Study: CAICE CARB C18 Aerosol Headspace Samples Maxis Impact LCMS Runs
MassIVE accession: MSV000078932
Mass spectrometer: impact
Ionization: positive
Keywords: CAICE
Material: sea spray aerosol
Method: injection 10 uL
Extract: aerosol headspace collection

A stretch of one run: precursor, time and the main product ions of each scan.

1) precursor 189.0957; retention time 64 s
104.0471 10
119.0591 23
123.0187 10
126.9991 13
131.0606 100
132.0685 58
135.0541 11
143.0714 8
145.0392 12
145.0739 26
146.0862 24
147.0961 10
156.0688 20
159.0945 11
161.0404 8
167.0050 9
173.1040 12
185.0141 10

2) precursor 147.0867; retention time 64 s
119.0601 11
131.0616 42
132.0686 100
133.0709 12

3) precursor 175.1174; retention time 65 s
98.9747 7
119.0592 10
123.0147 5
131.0607 41
132.0681 100
133.0711 11
145.0766 12
146.0836 9
159.0918 5

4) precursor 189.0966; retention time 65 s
81.0053 6
100.0879 6
111.0191 6
111.0464 7
118.0563 9
119.0595 100
120.0633 12
131.0601 51
132.0656 47
133.0371 7
141.0240 10
145.0755 33
146.1151 7
159.0898 10
169.0659 6
171.0955 15
172.1110 9
173.1056 7

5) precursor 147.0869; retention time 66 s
119.0590 17
131.0609 57
132.0688 100
133.0722 11

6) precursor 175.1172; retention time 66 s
98.9754 4
104.0497 4
119.0632 4
120.0610 4
131.0609 27
132.0681 100
133.0713 11
145.0760 10
147.0879 6
159.0921 5

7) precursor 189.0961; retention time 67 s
85.0222 7
118.0536 17
119.0604 100
120.0653 16
130.0630 7
131.0595 49
131.0843 11
132.0684 33
132.9562 14
133.0795 10
141.0210 11
145.0780 19
146.0842 9
158.0891 10
159.0949 9
160.9319 7
171.0908 11
177.0746 7

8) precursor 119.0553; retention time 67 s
69.0198 59
92.0472 100
92.0664 75

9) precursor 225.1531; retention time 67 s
105.0321 11
107.0716 12
109.0599 11
110.9082 13
121.0764 23
122.0886 11
135.0657 13
135.0921 14
141.1127 30
149.1071 86
163.0580 14
163.1292 11
167.0038 15
167.1194 100
168.1194 14
169.0861 18
181.1411 11
207.1547 15

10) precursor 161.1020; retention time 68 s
61.0228 9
101.0552 10
102.0311 11
104.0457 8
116.9315 9
119.0593 11
121.0399 9
124.0071 8
130.8830 8
131.0612 17
132.0684 100
132.0962 12
133.0647 11
141.0140 8
145.0188 9
145.0760 36
146.0071 10
155.0432 10

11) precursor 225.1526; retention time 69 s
105.0666 15
109.0735 14
121.0743 19
122.1034 16
123.0840 20
126.0954 14
134.1014 14
136.0970 15
149.1060 52
150.1090 20
161.1123 15
163.1190 21
167.1170 100
168.1289 14
181.1359 24
191.1519 41
207.1526 36
209.1635 76

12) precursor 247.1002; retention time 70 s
72.0764 6
98.9768 7
105.0440 6
107.0852 11
111.0422 9
112.9912 13
119.0602 100
120.0614 11
127.0752 7
132.9545 9
134.1035 7
137.0820 11
144.0862 7
157.0752 6
165.1161 6
169.0163 14
187.0281 13
188.1128 6

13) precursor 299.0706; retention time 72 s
121.0794 8
123.0095 13
135.0410 9
140.1098 11
141.0226 28
159.0325 10
169.0178 100
169.0863 18
170.0250 18
177.1099 11
187.0278 56
189.0504 10
196.0337 8
205.0410 29
213.1252 9
223.0474 9
225.1214 10
235.1414 9

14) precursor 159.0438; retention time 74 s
62.0337 11
96.9945 14
98.9750 12
104.0498 11
105.0542 12
119.0603 15
120.9305 15
120.9699 12
120.9940 17
123.0135 12
131.0595 39
132.0688 100
133.0854 11
145.0163 17
145.0773 32
146.0840 12
149.0116 10
157.0877 14

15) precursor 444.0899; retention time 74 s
113.0592 28
139.9903 44
141.1226 27
142.9781 24
158.0038 100
159.0048 24
159.9786 21
169.0178 50
187.0313 76
205.0389 21
224.0506 41
242.0522 28
270.0533 31
299.0869 34
315.0658 31
315.1128 24
316.1158 20
317.1312 32

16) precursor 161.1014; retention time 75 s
56.8926 11
97.0964 9
98.9729 10
104.9096 10
107.9975 9
109.0313 12
117.0541 10
119.0618 27
124.8389 10
125.0476 9
131.0601 45
132.0695 100
133.0708 9
139.0091 11
145.0789 24
146.0830 16
153.0390 11
159.0378 10

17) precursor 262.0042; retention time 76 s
98.9753 100
116.9831 21
135.0014 11
138.0237 12
139.9956 16
143.9860 12
158.9997 19
159.1256 12
160.0400 11
163.0147 17
163.0350 15
169.0292 15
177.0063 11
178.0417 13
183.9784 13
204.0963 13
228.1230 12
242.1453 13

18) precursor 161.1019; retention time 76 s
90.0170 10
98.9781 12
102.9270 11
104.0498 18
106.0729 11
119.0610 10
121.0901 12
121.9605 11
122.0909 19
124.1600 11
127.0529 11
131.0597 45
132.0253 11
132.0687 100
135.0564 12
145.0776 53
146.0823 22
155.0382 12

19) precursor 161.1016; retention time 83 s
61.0026 13
88.0168 15
100.9752 11
108.0264 11
112.9975 11
119.0584 18
120.0551 11
122.0181 10
131.0663 18
132.0687 100
132.9729 10
133.0744 31
145.0210 10
145.0761 51
146.0858 32
147.0854 12
152.9971 9
159.0965 25

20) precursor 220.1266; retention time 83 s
98.9737 40
111.1176 14
112.0230 14
120.0780 36
121.0857 17
144.0814 20
148.0768 79
149.0864 38
149.1183 16
162.0914 79
163.0984 100
164.1024 27
172.0965 17
176.1087 51
177.1175 31
178.1279 17
183.0866 21
202.1301 35

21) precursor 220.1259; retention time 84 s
98.9745 21
116.9833 5
119.0725 5
120.0802 19
121.0875 5
134.0602 7
134.0955 13
141.1108 4
146.0912 5
148.0769 57
149.0829 17
162.0929 38
163.1009 100
164.1041 12
176.1094 53
177.1146 14
201.1017 5
202.1210 17

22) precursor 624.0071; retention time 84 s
455.9880 4
477.9906 7
540.0054 13
558.0167 7
622.0306 100

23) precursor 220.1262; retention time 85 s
98.9766 12
119.0600 5
120.0806 24
121.0892 5
134.1001 6
135.1022 6
144.0786 7
148.0759 55
149.0828 10
149.1084 5
162.0921 52
163.1001 100
164.1060 10
176.1079 50
177.1159 15
188.1030 5
202.1229 16
203.1303 4

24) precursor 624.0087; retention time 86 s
477.9889 5
540.0048 11
558.0167 6
622.0305 100

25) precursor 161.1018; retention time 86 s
55.0668 11
62.8855 12
90.9856 9
98.9748 10
102.9914 9
104.0496 12
109.0062 11
120.0637 13
123.0786 9
131.0633 25
132.0688 55
133.0668 10
137.0210 11
138.0353 11
145.0764 100
146.0831 70
147.0881 26
159.0928 18

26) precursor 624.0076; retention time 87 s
475.9966 5
477.9933 8
540.0056 15
558.0166 6
622.0297 100

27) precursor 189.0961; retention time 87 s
98.9234 5
119.0601 8
131.0618 22
131.9567 7
132.0671 10
132.9563 13
133.0822 5
135.1234 5
137.0013 5
144.0695 8
145.0773 8
147.0938 6
152.0270 5
158.0840 6
159.0922 100
160.0957 22
172.0990 5
173.1077 6

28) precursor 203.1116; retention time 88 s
119.0604 4
120.0595 4
144.0337 5
145.0769 100
146.0819 23
147.0955 6
171.0301 5

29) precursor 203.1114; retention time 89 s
119.0600 11
145.0772 100
146.0826 18

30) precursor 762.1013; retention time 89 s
112.0860 11
141.1138 100
142.1159 11

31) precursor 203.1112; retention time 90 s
119.0606 7
145.0770 100
146.0824 23
147.0845 5

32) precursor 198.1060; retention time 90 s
70.8827 18
98.9564 18
98.9738 100
100.0780 14
108.0430 16
108.0823 14
109.0762 22
115.9722 13
116.9509 12
123.0501 13
123.0785 16
126.9684 14
128.9653 15
140.9549 22
142.9618 26
144.0958 15
148.9597 13
151.1253 24

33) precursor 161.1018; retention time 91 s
62.0352 10
101.0211 13
106.0615 10
110.0052 10
118.0545 12
119.0604 25
120.0877 11
127.8475 11
131.0602 25
131.0831 10
132.0679 100
132.9499 13
133.0688 8
143.0710 9
145.0018 10
145.0782 53
146.0878 30
149.0843 14

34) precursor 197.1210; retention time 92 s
95.0591 37
96.0663 28
98.9748 59
104.9625 17
107.9933 16
109.0756 53
110.0759 32
116.9721 18
126.9641 24
135.0840 23
146.0742 17
149.1058 23
151.1218 46
152.1183 24
152.1360 21
163.1238 25
179.1170 100
195.1458 47

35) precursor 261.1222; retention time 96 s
98.9751 100
116.9858 14
119.0765 16
130.0537 15
134.1011 15
140.9169 14
145.0329 15
158.1010 16
158.9767 29
158.9969 35
160.0373 16
164.0699 26
177.0098 19
186.0912 15
199.1462 15
199.9862 14
200.9848 23
218.1119 16

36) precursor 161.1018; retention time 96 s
45.9871 11
95.0884 8
97.9899 9
105.0521 12
112.0103 8
113.9656 9
130.0446 10
131.0569 15
132.0678 100
145.0113 10
145.0739 37
146.0834 18
147.0901 15
148.9822 9
150.0887 8
153.0511 12
154.9117 9
159.0901 13

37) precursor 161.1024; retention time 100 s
98.9372 9
98.9786 9
99.9585 10
104.0517 9
109.0623 10
115.0509 10
119.0596 20
124.9900 10
131.0604 52
132.0680 100
132.9935 12
133.0702 10
142.9783 10
143.0603 9
145.0741 26
146.0804 20
148.1050 16
154.0171 9

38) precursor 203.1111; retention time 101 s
92.0548 12
97.0675 21
98.9740 19
115.0763 13
131.0593 23
132.0674 44
133.0736 42
145.0772 100
146.0823 16
147.1120 13
148.9120 13
155.0412 12
158.0812 13
158.9550 14
159.9796 14
163.0142 19
179.0195 13
201.1325 15

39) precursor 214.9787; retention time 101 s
98.9728 18
99.0441 12
107.0551 12
114.9476 55
116.9245 20
130.9630 15
130.9989 12
131.9476 11
132.9566 100
133.9646 18
142.9556 66
142.9997 11
150.9693 31
158.9413 11
164.9577 13
167.0458 12
167.0767 11
169.0799 15

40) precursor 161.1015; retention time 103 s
101.0030 7
102.0406 7
102.9994 6
105.0500 8
111.0819 6
119.0604 7
122.0987 7
131.0615 19
132.0683 100
133.0699 15
134.0872 7
135.1671 7
136.9858 7
144.0263 8
145.0755 49
146.0865 7
153.0289 9
159.1580 7

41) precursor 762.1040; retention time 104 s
112.0858 10
141.1144 100
142.1179 14

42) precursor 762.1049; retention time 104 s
98.0676 6
112.0860 13
141.1141 100
142.1182 11

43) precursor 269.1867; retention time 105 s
98.9717 12
112.1134 11
119.0786 11
134.0934 13
150.0875 11
152.1042 39
159.9894 12
168.9272 15
170.1192 100
171.1212 18
181.1435 13
183.0703 11
186.9354 11
189.1387 13
190.1109 12
191.0553 11
192.8765 13
211.1470 16

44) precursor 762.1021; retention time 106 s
112.0872 13
141.1142 100
142.1175 12

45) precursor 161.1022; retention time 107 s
119.0614 6
131.0608 34
132.0683 100
133.0712 10
145.0766 7

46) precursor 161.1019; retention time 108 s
119.0605 10
131.0608 43
132.0688 100
133.0715 10
145.0759 9

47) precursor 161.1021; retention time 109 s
119.0611 10
131.0607 38
132.0686 100
133.0699 8
145.0759 10

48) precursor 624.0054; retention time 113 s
475.9879 5
477.9907 7
540.0063 12
558.0250 6
622.0282 100

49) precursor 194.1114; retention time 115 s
50.0478 4
85.8641 4
98.9723 4
115.9594 6
120.0845 10
121.8881 4
122.0960 8
132.0822 7
132.9587 8
133.1060 4
134.0971 61
136.0741 7
148.1134 96
149.1203 100
150.1302 9
162.0985 6
179.0959 6
191.0364 8

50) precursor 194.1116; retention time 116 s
58.0324 4
86.1001 4
98.9741 6
106.0636 4
132.0807 6
133.0841 7
134.0972 53
135.1028 22
136.1046 5
143.0545 4
144.0385 4
148.1124 100
149.1196 60
150.1301 12
162.0985 6
163.0996 6
176.1065 6
179.0981 5

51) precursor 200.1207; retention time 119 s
91.0312 11
96.9436 14
98.9756 66
107.0819 14
116.9795 20
118.0697 12
119.0597 100
121.9561 12
125.1146 11
141.0706 12
143.0212 13
145.0717 17
159.9701 12
160.9747 12
164.0167 12
166.9688 12
169.0231 13
185.1131 11

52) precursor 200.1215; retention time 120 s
96.0806 15
98.9569 20
98.9734 100
117.0668 12
119.0591 78
124.9521 13
132.0670 13
133.9607 14
134.9476 13
138.1012 13
153.0240 11
155.0677 12
158.0902 11
158.9724 13
159.0802 12
161.0174 15
169.0798 20
173.0775 11

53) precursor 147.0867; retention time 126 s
119.0601 14
131.0611 47
132.0683 100
133.0719 6

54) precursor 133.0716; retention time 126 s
54.0298 26
74.9821 26
76.9477 23
84.0766 26
90.0697 24
92.0487 94
93.0499 29
104.9217 23
106.0737 27
109.9363 33
118.0521 50
131.0553 100

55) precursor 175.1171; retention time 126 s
98.9728 5
119.0607 8
131.0598 21
132.0683 100
133.0747 16
145.0780 8

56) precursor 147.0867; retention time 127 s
104.0466 6
119.0603 20
131.0607 46
132.0688 100
133.0697 7

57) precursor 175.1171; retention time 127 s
98.9746 4
119.0605 10
131.0603 30
132.0688 100
133.0726 9
145.0783 14
146.0877 7

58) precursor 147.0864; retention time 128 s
104.0502 4
119.0605 11
131.0608 56
132.0686 100
133.0709 9

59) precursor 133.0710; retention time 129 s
69.0213 10
77.0576 16
85.0146 13
91.0443 14
92.0486 100
93.0539 17
94.0536 16
95.0476 11
98.9569 13
98.9747 17
100.9650 15
106.0613 12
111.9260 18
118.0529 12
119.0135 12
131.0579 37

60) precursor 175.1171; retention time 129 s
98.9736 5
119.0621 6
131.0607 36
132.0686 100
133.0718 10
145.0751 16
146.0818 5

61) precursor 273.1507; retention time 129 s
114.9474 22
121.0943 20
128.0479 18
131.9585 20
132.9574 100
133.0725 41
142.9549 38
150.9722 29
158.9371 37
171.9691 23
173.9612 39
187.0605 20
191.9745 41
194.9839 21
209.9816 20
233.0082 25
236.1422 19
244.1232 28

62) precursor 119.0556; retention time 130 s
60.9667 10
87.9346 10
92.0432 8
102.0309 8
119.0583 100

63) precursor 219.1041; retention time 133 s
74.0841 12
98.9752 22
104.0557 12
120.0898 12
130.0741 12
131.0615 50
132.0680 52
133.0708 18
144.8580 12
145.0734 22
153.1076 14
167.1137 14
173.1092 100
174.1185 14
178.1131 13
195.0311 14
201.1007 45
217.1351 12

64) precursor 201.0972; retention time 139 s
97.0655 16
98.9740 50
119.0577 52
131.0606 100
132.0715 55
135.0806 20
143.0043 22
145.0795 32
146.0923 16
158.0851 28
158.9761 21
159.0921 68
160.0901 16
171.1043 21
173.1127 18
182.0895 20
183.0911 22
201.1002 72

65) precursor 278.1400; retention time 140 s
98.9737 38
110.0989 8
116.9788 8
122.0833 9
142.9472 11
159.0031 15
160.1152 8
170.0866 8
174.1044 58
175.1130 17
177.0716 9
198.1076 8
211.1086 9
213.2389 8
214.1305 11
232.1456 100
233.1459 13
260.1408 21

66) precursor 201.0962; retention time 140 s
73.9712 13
98.9725 41
118.0528 14
119.0605 94
120.0641 20
123.0784 38
124.9910 13
131.0600 100
132.0673 22
148.0201 13
157.0798 26
158.0845 12
159.0921 92
160.0939 26
168.0676 12
170.0819 17
173.1068 29
183.0951 31

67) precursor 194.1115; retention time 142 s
92.0509 13
108.0757 12
114.9463 12
121.9691 12
123.0821 14
127.0481 14
128.8770 12
132.9538 17
134.0935 97
135.0990 22
142.9533 19
146.0584 11
148.1136 100
149.1185 29
150.1203 13
176.0674 12
178.0972 12
179.0949 13

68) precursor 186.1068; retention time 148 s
93.0545 5
98.0956 6
102.9939 7
105.0695 5
108.0568 8
108.0795 17
109.0650 46
110.0664 8
111.0609 6
117.9614 6
123.0804 100
124.0828 10
126.0900 25
131.0607 6
145.0065 6
151.0360 8
168.1053 11
169.1081 5

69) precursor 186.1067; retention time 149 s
104.9889 11
108.0830 16
109.0644 55
110.0593 13
119.0680 8
122.0416 8
122.0932 8
123.0807 100
124.9966 8
126.0915 23
133.0026 11
136.0737 8
139.0229 8
146.0919 8
159.0997 14
162.0918 8
164.0801 9
169.9186 9

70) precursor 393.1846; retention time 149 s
141.1124 15
142.9544 12
149.0317 12
190.0945 12
196.0712 12
206.1266 15
208.0937 100
209.0946 12
211.1007 19
212.0161 17
239.0358 13
246.1159 12
281.0353 14
299.0610 18
299.9830 12
328.2128 12
333.0944 12
334.2096 15

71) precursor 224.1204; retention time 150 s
55.0328 5
95.0502 7
110.0604 7
111.0700 10
112.0747 100
113.0762 9
122.0989 13
123.0887 7
129.0713 8
134.0616 7
136.0767 17
138.0559 5
150.0911 5
152.0698 5
154.0863 81
155.0934 6
164.1101 7
182.1213 10

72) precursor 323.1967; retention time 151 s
100.1109 40
141.1120 45
146.0981 30
148.0745 25
164.1055 31
167.0277 23
177.1022 25
192.0310 100
194.1102 27
206.1198 25
210.0479 44
219.1030 27
224.1317 26
228.0567 24
235.1428 98
246.1032 31
252.0474 25
253.1553 68

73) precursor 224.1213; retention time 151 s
94.0633 8
95.0462 5
110.0612 6
111.0670 10
112.0754 100
113.0790 7
122.0954 7
125.0766 4
136.0751 17
137.0883 4
138.0555 5
153.0815 4
154.0863 61
164.1081 5
182.1193 4

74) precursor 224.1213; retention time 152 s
95.0439 6
107.0748 8
108.0765 7
110.0603 6
111.0701 8
112.0760 100
113.0854 10
122.1016 12
126.0862 8
136.0763 7
137.0785 6
138.0525 6
147.0973 7
154.0880 73
155.0920 8
163.0146 8
164.1120 9
182.1191 7
